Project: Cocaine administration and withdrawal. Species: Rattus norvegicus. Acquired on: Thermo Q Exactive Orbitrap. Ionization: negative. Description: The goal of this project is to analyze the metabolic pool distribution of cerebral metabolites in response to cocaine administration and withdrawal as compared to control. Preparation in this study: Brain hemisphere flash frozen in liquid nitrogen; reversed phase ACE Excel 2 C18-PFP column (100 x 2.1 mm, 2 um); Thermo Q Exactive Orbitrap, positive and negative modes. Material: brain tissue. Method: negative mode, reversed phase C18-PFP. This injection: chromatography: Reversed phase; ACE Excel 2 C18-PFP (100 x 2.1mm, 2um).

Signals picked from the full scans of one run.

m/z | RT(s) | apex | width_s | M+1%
262.0 | 56 | 8.5e3 | 2 | -
228.1 | 56 | 8.2e3 | 2 | -
108.0 | 56 | 7.6e3 | 2 | -
248.1 | 56 | 6.3e3 | 2 | -
324.0 | 56 | 6.1e3 | 2 | -
309.2 | 56 | 5.8e3 | 2 | -
414.0 | 56 | 5.8e3 | 2 | -
172.1 | 56 | 3.3e4 | 2 | -
233.1 | 56 | 1.4e4 | 2 | -
217.1 | 56 | 1.2e4 | 3 | 14
533.3 | 56 | 1.1e4 | 3 | -
838.3 | 56 | 1.1e4 | 3 | -
839.2 | 56 | 1.0e4 | 3 | 23
555.1 | 56 | 6.3e3 | 2 | 47
765.0 | 57 | 1.6e4 | 2 | 37
710.6 | 57 | 1.2e4 | 3 | -
605.0 | 57 | 5.9e3 | 3 | -
797.9 | 57 | 1.5e4 | 2 | 29
318.1 | 57 | 9.4e3 | 2 | 19
278.1 | 58 | 8.1e3 | 2 | -
612.1 | 58 | 1.5e4 | 2 | 38
393.1 | 59 | 2.5e4 | 2 | 24
386.9 | 59 | 1.3e4 | 2 | -
199.1 | 59 | 1.0e4 | 3 | -
294.1 | 59 | 1.0e4 | 2 | -
222.2 | 59 | 8.7e3 | 2 | -
606.1 | 59 | 6.8e3 | 3 | 34
333.1 | 59 | 5.9e3 | 2 | 26
513.2 | 59 | 5.9e3 | 2 | 28
309.2 | 59 | 8.9e3 | 2 | -
229.1 | 59 | 7.5e3 | 2 | -
228.1 | 59 | 6.2e3 | 2 | -
265.1 | 60 | 1.7e4 | 2 | 14
346.2 | 60 | 8.9e3 | 2 | -
817.1 | 60 | 6.7e3 | 2 | 43
200.1 | 60 | 6.0e3 | 4 | -
197.1 | 60 | 2.0e4 | 4 | 15
826.1 | 60 | 8.4e3 | 2 | -
867.1 | 61 | 3.4e4 | 2 | 29
949.1 | 61 | 1.7e4 | 2 | 40
